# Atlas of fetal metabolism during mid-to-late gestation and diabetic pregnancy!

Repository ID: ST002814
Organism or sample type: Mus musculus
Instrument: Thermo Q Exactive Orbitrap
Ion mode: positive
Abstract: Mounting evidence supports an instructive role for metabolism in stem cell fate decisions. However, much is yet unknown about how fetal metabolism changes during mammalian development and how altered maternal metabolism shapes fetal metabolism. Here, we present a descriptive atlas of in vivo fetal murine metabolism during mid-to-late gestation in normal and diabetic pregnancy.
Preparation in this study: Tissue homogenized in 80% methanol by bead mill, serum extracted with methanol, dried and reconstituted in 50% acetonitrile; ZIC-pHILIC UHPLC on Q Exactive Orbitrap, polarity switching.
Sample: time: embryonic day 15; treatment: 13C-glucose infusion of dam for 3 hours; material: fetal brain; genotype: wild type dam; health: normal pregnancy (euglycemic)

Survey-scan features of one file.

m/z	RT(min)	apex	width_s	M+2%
313.074	12.70	1.2e4	23	-
170.093	12.70	9.5e3	55	-
146.118	12.70	9.5e3	76	-
81.018	12.70	9.3e3	619	-
213.016	12.70	8.6e3	83	-
169.086	12.70	7.7e3	65	-
83.061	12.70	7.7e3	30	-
284.294	12.70	7.7e3	83	-
139.112	12.70	7.1e3	259	-
286.201	12.70	6.2e3	204	-
175.153	12.76	5.9e4	23	-
136.021	12.76	4.3e4	123	-
295.077	12.76	4.1e4	26	-
175.099	12.76	4.0e4	30	-
237.081	12.76	3.0e4	30	-
317.059	12.76	2.5e4	20	-
393.193	12.76	1.5e4	20	-
139.050	12.76	1.5e4	385	-
174.926	12.76	1.1e4	17	-
160.133	12.76	1.0e4	51	-
373.054	12.76	7.8e3	13	-
299.305	12.76	7.2e3	242	-
139.018	12.81	1.4e5	209	-
123.040	12.81	9.9e4	388	-
180.044	12.81	4.3e4	212	-
175.138	12.81	3.1e4	24	-
176.096	12.81	1.4e4	34	-
319.029	12.81	1.1e4	17	-
178.986	12.81	8.9e3	72	-
218.186	12.81	8.7e3	44	-
342.169	12.81	6.8e3	222	-
330.201	12.81	5.5e3	133	-
279.093	12.81	5.4e3	30	-
175.182	12.87	1.1e5	17	-
175.053	12.87	1.8e4	20	-
158.922	12.87	1.1e4	165	-
317.046	12.87	1.1e4	27	-
101.071	12.87	9.4e3	202	-
392.287	12.87	8.3e3	69	-
220.182	12.87	8.2e3	80	-
195.065	12.87	7.9e3	215	-
164.067	12.93	1.7e5	367	14
198.123	12.93	7.9e3	215	-
249.196	12.93	7.7e3	23	-
187.108	12.93	7.5e3	73	-
201.123	12.93	6.6e3	55	-
97.992	12.98	4.4e4	420	-
252.163	12.98	3.6e4	27	-
218.984	12.98	2.1e4	169	-
189.123	12.98	1.5e4	34	-
201.973	12.98	1.5e4	119	-
189.148	12.98	1.3e4	45	-
198.943	12.98	1.2e4	101	-
157.028	12.98	1.1e4	236	-
176.961	12.98	1.1e4	76	-
189.114	12.98	9.8e3	37	-
118.052	12.98	9.7e3	37	-
164.008	12.98	9.5e3	94	-
215.163	12.98	9.1e3	226	-
201.112	12.98	6.9e3	226	-
151.086	12.98	6.0e3	215	-
99.056	12.98	5.8e3	233	-
250.180	12.98	5.7e3	23	-
189.065	13.04	5.0e4	27	-
189.125	13.04	3.0e4	13	-
203.006	13.04	3.0e4	153	-
400.222	13.04	2.6e4	24	-
189.142	13.04	2.2e4	30	-
189.206	13.04	1.9e4	24	-
233.098	13.04	1.5e4	20	-
252.130	13.04	1.1e4	20	-
709.790	13.04	1.1e4	44	-
180.904	13.04	1.0e4	62	-
396.915	13.04	9.4e3	73	-
179.027	13.04	8.5e3	173	-
313.983	13.04	8.2e3	147	-
400.886	13.04	8.0e3	69	-
186.912	13.04	6.9e3	52	-
421.321	13.04	6.6e3	180	-
244.933	13.04	6.3e3	87	-
82.014	13.04	6.1e3	186	-
195.005	13.04	5.3e3	55	-
161.092	13.04	4.8e3	145	-
190.132	13.09	7.4e4	27	-
142.948	13.09	6.8e4	222	-
211.116	13.09	5.3e4	27	-
212.179	13.09	4.8e4	27	-
144.113	13.09	4.1e4	30	-
172.108	13.09	1.0e4	27	-
354.035	13.09	1.0e4	72	-
322.909	13.09	8.7e3	73	-
332.053	13.09	8.3e3	76	-
177.993	13.09	7.7e3	212	-
173.117	13.09	7.4e3	236	-
240.170	13.09	6.6e3	212	-
167.106	13.09	6.5e3	212	-
240.925	13.09	6.4e3	48	-
232.118	13.09	6.4e3	63	-
194.102	13.09	5.0e3	14	-
137.980	13.09	4.9e3	20	-
87.045	13.09	4.8e3	62	-
189.105	13.15	4.7e4	31	-
189.203	13.15	4.3e4	27	-
189.161	13.15	3.9e4	27	-
189.126	13.15	3.7e4	24	-
189.127	13.15	3.6e4	13	-
217.950	13.15	2.1e4	172	-
125.038	13.15	1.5e4	322	-
336.914	13.15	9.9e3	14	-
170.129	13.15	4.5e3	49	-
212.063	13.20	5.6e4	27	-
189.107	13.20	4.1e4	34	-
391.960	13.20	1.0e4	79	-
215.016	13.20	1.0e4	126	-
318.938	13.20	7.8e3	151	-
260.010	13.20	7.4e3	148	-
189.098	13.20	7.1e3	31	-
124.004	13.20	4.7e3	81	-
451.118	13.26	5.4e4	20	-
189.164	13.26	3.8e4	24	-
473.101	13.26	2.5e4	17	-
220.925	13.26	2.1e4	165	-
200.128	13.26	5.8e3	198	-
188.092	13.26	5.3e3	167	-
270.181	13.26	5.2e3	145	-
244.033	13.26	5.0e3	78	-
212.176	13.38	7.2e4	81	-
212.061	13.38	6.9e4	90	-
275.090	13.38	2.0e4	179	-
223.954	13.38	1.4e4	205	-
118.120	13.38	9.0e3	226	-
171.088	13.38	8.4e3	80	-
118.072	13.38	7.9e3	86	-
171.172	13.38	7.7e3	153	-
187.096	13.38	5.6e3	188	-
203.223	13.38	4.8e3	64	-
118.091	13.38	4.6e3	17	-
122.081	13.44	1.0e5	209	-
621.318	13.44	6.8e3	42	-
223.986	13.44	4.6e3	25	-
113.060	13.44	4.1e3	28	-
197.009	13.49	1.2e4	180	-
709.934	13.49	1.0e4	67	-
212.121	13.49	7.1e3	46	-
123.007	13.49	4.6e3	181	-
262.907	13.49	4.6e3	28	-
188.941	13.49	4.3e3	18	-
242.999	13.55	1.2e4	155	-
239.932	13.55	1.1e4	201	-
165.070	13.55	6.5e3	208	-
274.176	13.55	5.8e3	114	-
122.970	13.55	3.7e3	57	-
195.974	13.61	5.8e3	170	-
290.905	13.61	5.3e3	89	-
194.098	13.61	4.8e3	18	-
313.000	13.61	4.7e3	56	-
236.112	13.61	4.0e3	43	-
621.443	13.67	7.7e3	49	-
92.071	13.67	5.3e3	152	-
200.201	13.67	4.9e3	188	-
251.054	13.67	4.9e3	38	-
118.082	13.67	4.6e3	192	-
199.014	13.67	3.8e3	60	-
104.059	13.73	7.7e3	77	-
137.980	13.73	4.7e3	110	-
154.086	13.73	4.6e3	128	-
274.959	13.79	7.0e4	29	-
262.888	13.79	7.0e4	29	-
76.040	13.79	4.0e4	208	-
212.058	13.79	2.5e4	25	-
360.905	13.79	9.1e3	25	-
320.928	13.79	7.3e3	25	-
300.843	13.79	7.0e3	18	-
473.975	13.79	5.2e3	14	-
117.091	13.79	4.3e3	53	-
257.932	13.85	2.3e5	29	-
212.127	13.85	5.6e4	29	-
279.914	13.85	3.5e4	29	-
284.870	13.85	3.5e4	25	-
306.852	13.85	1.1e4	25	-
325.896	13.85	9.4e3	22	-
118.100	13.85	7.4e3	89	-
104.082	13.85	7.4e3	83	-
469.020	13.85	6.7e3	14	-
278.861	13.85	5.4e3	21	-
495.848	13.85	5.0e3	14	-
104.067	13.85	4.3e3	75	-
342.201	13.91	5.3e3	96	-
220.177	13.91	4.3e3	71	-
212.015	13.97	4.6e4	25	-
212.179	13.97	4.0e4	53	-
84.045	13.97	3.7e3	32	-
337.898	14.03	1.2e5	29	-
342.854	14.03	3.2e4	29	-
212.050	14.03	1.0e4	32	-
405.849	14.03	6.5e3	18	-
354.925	14.09	8.9e4	29	-
359.880	14.09	3.4e4	29	-
364.836	14.09	2.7e4	29	-
386.817	14.09	8.9e3	21	-
